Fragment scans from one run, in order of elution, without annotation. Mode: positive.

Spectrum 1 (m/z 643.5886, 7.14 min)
strong [> 20 %] | 153.003 155.018 171.014 391.306
medium [5–20 %] | 121.012 123.042 137.007 137.058 138.008 156.998 157.015 172.015 173.012 181.084 189.025 195.099 197.080 237.110 329.161 389.293 392.309 393.307 407.303 408.310 640.556 641.546 643.591
weak [≤ 5 %] | 139.005 209.079 255.122 265.107 271.117 323.146 325.156 327.137 409.301

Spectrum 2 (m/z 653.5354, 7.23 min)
strong [> 20 %] | 153.005 171.014 635.526 653.536
medium [5–20 %] | 123.043 137.009 155.018 172.014 173.012 181.085 189.024 197.079 223.099 251.122 255.120 309.128 311.111 327.269 337.158 337.232 339.137 367.266 385.250 403.267 404.274 405.283 636.525 637.533
weak [≤ 5 %] | 177.090 193.083 293.138 311.146 351.178 368.280 369.189 638.546

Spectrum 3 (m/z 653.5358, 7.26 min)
strong [> 20 %] | 153.003 171.014
medium [5–20 %] | 121.060 123.042 139.038 155.018 172.014 173.012 181.085 193.084 197.077 209.078 223.089 237.108 251.124 255.118 265.104 267.121 295.113 295.153 309.129 311.112 311.146 323.259 327.276 337.235 341.157 367.265 403.268 405.282 635.522 636.535 637.533 651.333 653.534
weak [≤ 5 %] | 125.023

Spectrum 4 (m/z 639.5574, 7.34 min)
strong [> 20 %] | 153.004 155.019 171.014 391.304 407.300 639.557
medium [5–20 %] | 123.042 137.008 172.014 173.014 209.078 237.110 295.113 341.159 389.290
weak [≤ 5 %] | 121.012 157.018 189.026 211.094 221.116 223.097 239.121 251.089 267.121 293.143 295.153 297.127 307.114 323.151 327.140 351.180 355.174 367.266 397.179 408.305 409.299

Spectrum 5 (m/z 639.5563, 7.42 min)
strong [> 20 %] | 137.009 153.004 155.020 171.014 391.307 407.301 639.558
medium [5–20 %] | 121.014 123.040 172.014 173.010 209.079 237.107 295.115 295.151 389.290 408.305
weak [≤ 5 %] | 121.064 163.076 169.040 172.993 189.025 193.084 197.077 207.097 251.127 255.122 271.115 323.147 337.160 339.145 341.158 353.191 381.192 392.309 637.318

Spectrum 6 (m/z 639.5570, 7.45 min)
strong [> 20 %] | 137.008 153.003 155.019 171.015 407.299 639.556
medium [5–20 %] | 121.014 123.041 172.015 295.115 389.292 391.308 408.303
weak [≤ 5 %] | 137.059 156.020 173.014 181.085 189.026 193.082 197.078 207.086 209.080 223.096 235.127 237.110 251.086 255.125 267.121 279.121 297.128 323.144 337.128 337.237 392.310 409.305 621.546

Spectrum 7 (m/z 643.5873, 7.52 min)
strong [> 20 %] | 137.009 153.004 155.019 171.014 391.307 643.587
medium [5–20 %] | 121.014 172.015 173.011 209.079 392.310 407.301 640.560
weak [≤ 5 %] | 123.042 123.083 137.057 138.011 139.023 154.005 156.021 156.998 181.082 189.024 195.098 197.078 223.096 237.109 251.123 255.120 297.130 329.159 341.157 393.304 408.300 409.298 641.560

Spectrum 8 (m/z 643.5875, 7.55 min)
strong [> 20 %] | 137.009 153.004 155.019 171.014 391.306 643.584
medium [5–20 %] | 121.013 123.042 138.008 172.015 173.011 209.080 237.109 392.309 393.304 407.303 408.302 640.555 641.565
weak [≤ 5 %] | 137.057 154.005 156.020 157.000 181.084 189.024 195.099 197.077 211.094 255.118 267.121 311.145 329.156 341.159 374.303 389.291 409.302

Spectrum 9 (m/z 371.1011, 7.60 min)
strong [> 20 %] | 73.047 167.057 267.000 268.978 285.009 286.010 299.063
medium [5–20 %] | 77.006 91.057 92.062 95.017 117.072 118.030 123.042 135.080 136.043 169.036 179.067 179.105 181.086 209.080 221.133 237.108 257.131 268.002 281.051 283.029 284.033 287.005 288.009 300.062 301.060 303.015 331.299 355.075 369.191

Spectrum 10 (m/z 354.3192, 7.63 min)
strong [> 20 %] | 61.013 75.026 77.006 93.038 95.016 99.062 101.042 113.078 117.073 131.089 135.084
medium [5–20 %] | 79.023 81.069 83.086 85.048 89.042 97.046 103.058 107.052 109.101 113.026 115.058 118.073 121.064 123.041 123.079 131.054 132.092 143.087 145.104 147.083 285.010 286.012 313.295 331.302 352.302

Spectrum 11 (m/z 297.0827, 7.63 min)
strong [> 20 %] | 225.044 265.018 266.999 281.052 283.030 284.030
medium [5–20 %] | 73.047 95.086 226.044 227.027 237.111 248.989 266.021 268.002 268.998 282.050 285.027
weak [≤ 5 %] | 74.048 81.070 91.059 107.086 109.101 121.099 123.081 123.117 165.093 179.070 191.001 207.033 209.012 228.025 229.007 247.013 250.988 295.120 295.150

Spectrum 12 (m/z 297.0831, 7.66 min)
strong [> 20 %] | 225.043 265.019 266.999 281.050 283.031
medium [5–20 %] | 73.047 91.057 123.080 179.068 226.043 227.023 237.110 248.990 266.023 267.999 282.055 284.033 285.023
weak [≤ 5 %] | 93.068 95.086 107.085 111.046 119.087 133.100 149.056 149.128 153.059 179.181 207.096 209.010 229.001 239.199 249.992 250.980 268.998 295.150

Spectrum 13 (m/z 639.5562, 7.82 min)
strong [> 20 %] | 153.004 155.019 171.014 639.556
medium [5–20 %] | 121.012 137.008 172.015 189.024 389.292 391.306 407.302
weak [≤ 5 %] | 123.040 137.057 173.012 181.084 197.080 207.092 209.078 221.113 223.091 237.108 295.115 295.153 408.304 409.305 611.527 612.529

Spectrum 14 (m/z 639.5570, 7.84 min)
strong [> 20 %] | 137.009 153.003 155.019 171.014 639.557
medium [5–20 %] | 121.014 172.015 391.305 407.301
weak [≤ 5 %] | 118.997 123.043 156.023 173.013 181.084 189.023 193.075 195.099 197.078 209.081 237.107 255.125 267.119 323.148 389.293 390.296 392.305 408.302 611.526 612.528 621.549

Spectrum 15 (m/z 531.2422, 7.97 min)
strong [> 20 %] | 123.042 137.058 179.069 181.083 193.084 195.098 197.079 211.094 255.120 295.151
medium [5–20 %] | 121.065 123.082 139.075 151.073 165.052 182.089 183.063 207.065 235.132 237.110 239.091 251.124 253.107 267.121 271.119 283.116 297.132 309.173 311.146 325.163 329.161 341.157 343.173 528.356 529.258 529.314

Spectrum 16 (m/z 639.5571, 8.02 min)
strong [> 20 %] | 137.009 153.003 155.018 171.014 391.306 639.560
medium [5–20 %] | 121.014 123.043 323.150 407.299 636.129 637.129
weak [≤ 5 %] | 137.057 154.004 156.998 165.053 172.014 181.086 189.025 195.100 197.077 207.089 209.081 211.092 223.093 237.110 253.106 255.120 267.121 295.118 295.152 337.161 353.157 637.317 637.370 637.454

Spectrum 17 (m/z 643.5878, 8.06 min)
strong [> 20 %] | 137.009 153.003 155.019 171.014 391.306
medium [5–20 %] | 121.013 123.042 172.015 173.012 392.306 643.586
weak [≤ 5 %] | 137.057 138.009 139.007 154.005 156.020 156.999 181.084 189.024 193.083 195.099 197.079 209.079 211.094 223.097 237.110 255.121 311.145 327.144 341.156 373.300 389.297 393.302 407.302

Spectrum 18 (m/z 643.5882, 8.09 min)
strong [> 20 %] | 137.009 153.003 155.019 171.014 391.305 643.586
medium [5–20 %] | 121.014 123.042 172.015 173.014 181.082 392.310 393.308
weak [≤ 5 %] | 122.014 137.058 154.005 156.018 157.000 172.992 177.090 179.068 189.024 195.096 197.079 209.079 211.098 223.095 237.109 251.126 255.120 267.122 295.152 329.155 341.159 373.295 407.301

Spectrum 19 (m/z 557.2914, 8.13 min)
strong [> 20 %] | 123.041 137.058 181.082 193.085 195.101 197.080 209.078 211.096 221.112 223.064 223.095 225.044 235.132 237.111 251.124 253.143 255.119 281.138 283.118 285.012 295.114 295.150 299.058 311.142 355.063 365.196 555.393
medium [5–20 %] | 163.074 177.090 179.073 179.106 267.121 351.178 369.185 425.213 555.279

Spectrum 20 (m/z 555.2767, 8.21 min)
strong [> 20 %] | 123.043 137.057 177.087 179.069 181.084 183.061 193.082 195.099 197.080 209.080 223.063 223.096 225.044 237.111 249.108 253.142 255.125 285.009 295.152 299.061 309.134 311.147 355.071 356.072 369.189 423.198 553.264 553.299
medium [5–20 %] | 73.048 182.089 205.086 235.132 279.119 279.157 300.061 553.366

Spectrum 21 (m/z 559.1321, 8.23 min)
strong [> 20 %] | 559.132
medium [5–20 %] | 123.042 181.084 197.078 209.077 237.110 357.067
weak [≤ 5 %] | 137.057 165.090 179.070 179.103 193.083 195.099 211.095 223.064 223.095 225.056 226.064 235.130 239.127 251.127 253.103 255.123 267.121 271.114 281.136 283.114 293.138 293.175 295.149 301.061 353.196 356.070 358.070 557.287 557.419

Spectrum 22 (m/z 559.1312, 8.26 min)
strong [> 20 %] | 559.131
weak [≤ 5 %] | 123.041 137.057 165.053 179.068 181.085 195.099 197.078 209.079 211.094 223.065 223.094 224.065 225.058 226.043 227.040 237.111 255.120 283.112 285.009 286.013 287.011 288.010 295.148 297.134 299.063 300.064 301.060 311.148 329.153 355.070 356.073 357.069 358.071 557.296 557.410

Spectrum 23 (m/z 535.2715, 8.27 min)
strong [> 20 %] | 223.064 225.043 285.010 299.062 355.069 356.070 535.271
medium [5–20 %] | 73.048 91.057 167.056 207.033 224.064 226.044 266.999 268.978 281.050 286.011 287.007 297.083 300.063 301.063 303.020 357.067 359.030 371.101 373.081
weak [≤ 5 %] | 123.042 137.057 149.045 227.026 255.120 268.000 283.033 304.022 372.101 476.258

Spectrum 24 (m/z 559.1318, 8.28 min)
strong [> 20 %] | 559.131
weak [≤ 5 %] | 123.042 179.105 181.085 195.100 197.078 209.079 223.064 223.094 224.066 225.061 226.046 227.040 235.132 237.108 253.109 255.122 267.122 283.116 285.012 286.013 287.009 295.152 299.062 300.064 301.060 302.064 355.071 356.072 357.069 358.069 361.029 557.404

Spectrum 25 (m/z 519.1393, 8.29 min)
strong [> 20 %] | 149.045 167.056 299.062 300.064 344.978
medium [5–20 %] | 123.042 168.056 181.085 197.079 223.066 225.044 237.110 239.096 281.052 282.050 283.032 301.061 326.966 345.976 359.029 415.036 517.383
weak [≤ 5 %] | 73.049 91.057 147.064 150.046 165.052 183.062 195.098 209.079 211.094 255.123 346.978 360.027 362.985 517.266

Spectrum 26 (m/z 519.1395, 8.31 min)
strong [> 20 %] | 167.055 281.051 299.062 300.063 344.977
medium [5–20 %] | 73.047 123.042 147.066 149.046 168.056 181.083 197.078 225.044 239.096 255.118 283.031 301.063 345.978 346.975 359.029 517.386
weak [≤ 5 %] | 91.058 137.058 150.046 169.053 193.085 195.099 209.080 237.109 271.112 282.052 284.030 326.959 341.020 360.035 415.032

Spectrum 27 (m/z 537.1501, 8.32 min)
strong [> 20 %] | 223.064 225.044 285.010 299.062 355.070 356.071 357.069
medium [5–20 %] | 73.047 91.058 167.056 224.065 226.045 227.040 266.999 267.999 268.979 281.051 286.010 287.008 300.062 301.060 303.021 359.029 371.101 372.103 373.084 535.272
weak [≤ 5 %] | 149.046 193.084 207.032 282.053 283.034 297.085 304.023 358.066 360.026

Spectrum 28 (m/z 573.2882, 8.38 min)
strong [> 20 %] | 123.041 137.058 138.065 179.105 181.084 193.084 195.100 197.079 209.078 211.092 223.096 235.130 237.109 251.125 253.106 253.140 255.120 267.123 269.134 295.151 329.158 573.280
medium [5–20 %] | 123.080 151.074 177.090 183.062 221.117 237.146 239.089 271.118 283.115 293.138 296.156 325.162 383.202 571.316

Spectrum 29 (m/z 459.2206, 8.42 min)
strong [> 20 %] | 121.062 123.042 137.059 171.013 179.069 181.084 183.064 193.083 195.099 197.079 237.111 255.121 269.134 295.149 329.157
medium [5–20 %] | 95.049 125.020 138.063 139.074 153.003 164.081 165.053 173.013 179.104 198.080 209.078 210.080 223.093 225.044 235.129 253.139 265.141 271.126 279.126 285.127 459.225

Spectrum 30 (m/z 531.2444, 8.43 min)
strong [> 20 %] | 123.042 137.057 181.083 193.083 195.101 197.078 207.098 209.079 211.096 223.094 237.111 251.126 255.119 267.121 271.116 325.162 529.266
medium [5–20 %] | 121.064 123.082 139.073 151.072 165.053 177.089 179.064 183.062 239.091 249.107 253.139 283.118 295.150 309.168 311.149 329.156 339.174 473.390 529.373

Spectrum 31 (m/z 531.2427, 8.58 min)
strong [> 20 %] | 123.042 137.058 179.069 181.085 195.099 197.078 209.079 211.093 237.109 255.122 267.122 529.418
medium [5–20 %] | 121.064 138.065 139.074 151.074 163.075 165.055 179.105 183.062 193.085 221.116 237.146 239.121 251.127 253.143 269.138 271.117 281.138 311.147 325.161 329.161 369.191 403.196 529.256 529.359

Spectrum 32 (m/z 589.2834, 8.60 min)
strong [> 20 %] | 123.042 137.058 179.067 181.084 195.099 197.079 209.078 211.095 237.109 239.125 255.121 269.135 311.147 325.164 329.155 587.302 587.462 587.549
medium [5–20 %] | 139.073 163.075 165.053 182.087 183.063 193.085 251.127 253.108 267.124 271.116 281.134 283.120 293.138 293.170 295.155 385.185 399.200 587.417

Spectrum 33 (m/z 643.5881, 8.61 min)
strong [> 20 %] | 137.009 153.003 155.019 171.014 391.307 643.586
medium [5–20 %] | 121.014 123.042 137.058 172.015 173.013 181.083 189.025 209.078 237.111 392.310 393.307
weak [≤ 5 %] | 121.062 138.010 139.025 154.005 156.019 179.064 183.065 195.101 197.080 211.095 223.096 253.105 255.120 295.151 311.147 325.164 329.157 341.160 407.303

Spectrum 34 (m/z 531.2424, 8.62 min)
strong [> 20 %] | 123.042 137.058 181.083 193.084 195.099 197.079 209.080 211.094 237.110 251.124 255.121 267.123 529.412
medium [5–20 %] | 121.061 138.064 151.075 165.052 177.088 179.070 183.065 223.092 239.124 253.104 271.116 283.116 285.129 295.152 311.147 325.160 327.142 329.152 341.159 369.188 399.195 403.193 529.256

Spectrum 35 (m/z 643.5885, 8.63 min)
strong [> 20 %] | 137.009 153.003 155.019 171.014 391.307 643.588
medium [5–20 %] | 121.014 123.042 137.056 172.015 173.010 181.084 197.080 237.109 392.310
weak [≤ 5 %] | 122.013 138.008 139.023 154.004 156.020 157.014 179.071 183.063 189.025 195.099 209.078 223.096 255.122 267.118 295.153 311.148 329.156 341.159 373.293 393.306 407.300

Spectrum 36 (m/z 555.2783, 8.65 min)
strong [> 20 %] | 123.042 137.057 177.090 179.067 179.104 181.083 193.084 195.099 197.079 221.115 223.091 235.131 237.111 251.091 267.119 281.138 295.152 311.152 323.146 555.281
medium [5–20 %] | 165.053 207.100 209.080 211.092 251.126 255.121 265.145 277.142 279.121 293.141 295.115 309.167 353.197 365.189 367.169 553.298

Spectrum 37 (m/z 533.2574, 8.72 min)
strong [> 20 %] | 123.041 137.058 179.069 181.085 183.064 195.099 197.078 211.093 237.111 251.124 255.120 531.432
medium [5–20 %] | 121.063 123.079 138.060 139.075 153.052 179.105 193.084 207.096 209.076 213.112 221.115 223.093 239.090 253.105 253.140 267.120 269.136 271.118 325.165 329.156 403.200 531.278 531.365 533.265

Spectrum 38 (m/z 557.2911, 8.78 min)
strong [> 20 %] | 123.042 137.059 179.070 179.107 181.085 193.084 195.101 197.079 209.079 211.092 223.095 235.132 237.111 253.107 253.142 255.120 267.121 295.151 311.145 555.280 555.315
medium [5–20 %] | 165.052 165.092 177.090 207.100 238.113 239.126 251.091 265.105 281.134 283.116 293.135 309.134 329.160 367.179 369.185

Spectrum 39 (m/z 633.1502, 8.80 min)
strong [> 20 %] | 633.150
medium [5–20 %] | 123.042 137.057 181.085 195.098 197.079 631.331
weak [≤ 5 %] | 179.068 183.065 207.102 209.082 211.092 223.064 223.096 224.063 225.067 237.111 239.126 251.127 255.121 271.113 283.117 295.152 299.058 301.063 311.146 313.163 325.123 329.153 351.175 353.192 355.066 356.069 357.067 357.152 631.470

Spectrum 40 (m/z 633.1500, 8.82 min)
strong [> 20 %] | 633.150
medium [5–20 %] | 357.069
weak [≤ 5 %] | 123.042 137.057 181.084 193.083 197.077 209.081 211.095 223.064 224.066 225.053 227.041 237.109 239.088 251.127 255.120 271.114 285.007 286.010 287.009 295.153 299.064 300.065 301.060 311.147 329.159 355.070 356.072 358.068 359.031 360.025 361.024 373.101 631.329 631.481

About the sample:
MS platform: maXis
Study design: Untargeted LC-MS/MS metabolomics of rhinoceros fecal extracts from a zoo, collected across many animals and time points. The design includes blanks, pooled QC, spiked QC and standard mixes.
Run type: blank
Method: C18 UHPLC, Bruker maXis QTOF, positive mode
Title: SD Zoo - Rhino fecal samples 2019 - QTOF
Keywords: rhino, transition, fecal metabolome
